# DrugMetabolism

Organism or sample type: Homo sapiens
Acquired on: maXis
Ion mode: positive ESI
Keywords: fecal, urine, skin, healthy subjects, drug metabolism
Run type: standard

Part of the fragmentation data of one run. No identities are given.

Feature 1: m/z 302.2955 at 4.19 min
{"mz": [134.033, 152.941, 205.859, 262.966, 282.865, 284.286, 285.299, 297.903, 300.190],
 "intensity": [64, 80, 92, 88, 100, 68, 80, 84, 76]}

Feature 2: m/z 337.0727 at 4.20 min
{"mz": [146.970, 205.040, 231.066, 232.929, 252.858, 258.946, 268.098, 275.026, 276.797, 277.174, 292.904, 307.894, 308.089, 325.857],
 "intensity": [68, 79, 68, 100, 56, 47, 47, 71, 94, 50, 71, 76, 59, 47]}

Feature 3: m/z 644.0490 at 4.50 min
{"mz": [295.064, 317.072, 324.969, 376.022, 380.963, 392.828, 410.811, 446.767, 450.992, 460.759, 491.112, 494.501, 503.969, 513.125, 516.952, 524.887, 606.213, 612.541, 629.226, 641.218],
 "intensity": [60, 89, 60, 46, 66, 54, 66, 63, 49, 46, 66, 97, 63, 49, 57, 63, 60, 100, 51, 66]}

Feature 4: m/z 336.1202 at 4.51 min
{"mz": [80.943, 154.887, 208.021, 214.916, 234.916, 236.004, 286.904, 292.974, 336.121],
 "intensity": [14, 13, 14, 10, 8, 11, 12, 7, 100]}

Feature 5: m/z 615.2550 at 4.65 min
{"mz": [264.982, 289.939, 336.119, 337.106, 338.103, 339.122, 381.244, 386.771, 388.979, 392.723, 395.960, 412.765, 414.007, 445.109, 458.868, 475.991, 501.204, 507.876, 553.035, 555.021, 557.133, 571.055, 571.904, 595.702],
 "intensity": [4, 4, 6, 100, 18, 12, 3, 4, 4, 7, 3, 3, 4, 3, 4, 4, 4, 4, 7, 4, 4, 6, 4, 4]}

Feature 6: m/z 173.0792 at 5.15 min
{"mz": [108.038, 129.928, 149.925, 151.935, 163.966, 173.075],
 "intensity": [10, 6, 10, 7, 11, 100]}

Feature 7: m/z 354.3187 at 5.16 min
{"mz": [75.021, 97.008, 97.050, 99.059, 113.075, 117.956, 139.148, 152.983, 167.099, 226.064, 227.225, 241.198, 270.144, 272.256, 294.844, 295.275, 313.241, 313.290, 314.310, 316.308, 316.927, 330.290, 331.299, 331.733, 332.304, 335.301, 339.349, 349.311, 352.254, 354.314],
 "intensity": [10, 7, 11, 6, 7, 9, 9, 9, 10, 6, 5, 9, 6, 7, 9, 6, 6, 31, 18, 8, 8, 8, 100, 7, 30, 6, 13, 5, 7, 50]}

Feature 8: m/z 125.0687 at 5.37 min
{"mz": [115.960, 121.958],
 "intensity": [100, 67]}

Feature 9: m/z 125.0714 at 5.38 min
{"mz": [85.070, 116.956],
 "intensity": [66, 100]}

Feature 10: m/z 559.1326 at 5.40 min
{"mz": [164.929, 182.963, 209.013, 223.063, 224.063, 225.057, 226.059, 227.059, 265.019, 268.996, 269.154, 283.021, 286.996, 296.997, 298.083, 299.043, 300.059, 337.106, 355.072, 357.054, 357.078, 358.069, 361.027, 372.107, 373.102, 407.015, 427.231, 441.749, 493.007, 506.096, 527.392, 543.160, 545.306, 557.209, 557.328, 559.131],
 "intensity": [1, 1, 1, 3, 2, 1, 1, 1, 1, 1, 1, 1, 1, 1, 1, 1, 1, 1, 1, 1, 2, 1, 1, 2, 4, 1, 1, 1, 1, 1, 1, 1, 1, 1, 1, 100]}

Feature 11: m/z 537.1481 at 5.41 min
{"mz": [149.019, 149.039, 162.905, 184.884, 207.031, 213.963, 223.057, 224.060, 225.056, 226.048, 266.983, 267.998, 271.977, 281.042, 285.009, 297.084, 299.066, 300.062, 300.823, 325.171, 337.098, 338.109, 355.069, 356.070, 357.073, 358.064, 363.186, 371.101, 372.100, 373.088, 388.089, 431.092, 435.204, 447.125, 519.130, 535.331],
 "intensity": [6, 12, 6, 7, 11, 6, 33, 12, 24, 9, 6, 7, 7, 11, 19, 14, 15, 10, 7, 8, 8, 14, 100, 41, 11, 8, 8, 91, 8, 14, 8, 8, 7, 6, 6, 8]}

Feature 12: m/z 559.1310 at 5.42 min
{"mz": [145.070, 190.896, 223.063, 224.063, 225.047, 226.037, 228.108, 266.015, 293.971, 297.083, 300.064, 302.076, 302.214, 323.110, 340.975, 357.066, 357.177, 359.060, 361.027, 371.106, 372.051, 372.097, 373.095, 374.095, 374.134, 375.083, 400.706, 400.767, 487.787, 492.867, 501.091, 511.124, 518.999, 538.969, 540.417, 559.133],
 "intensity": [1, 1, 2, 1, 1, 2, 1, 1, 1, 1, 1, 1, 1, 1, 1, 3, 1, 1, 1, 3, 1, 1, 6, 1, 3, 1, 1, 1, 1, 1, 1, 1, 1, 1, 1, 100]}
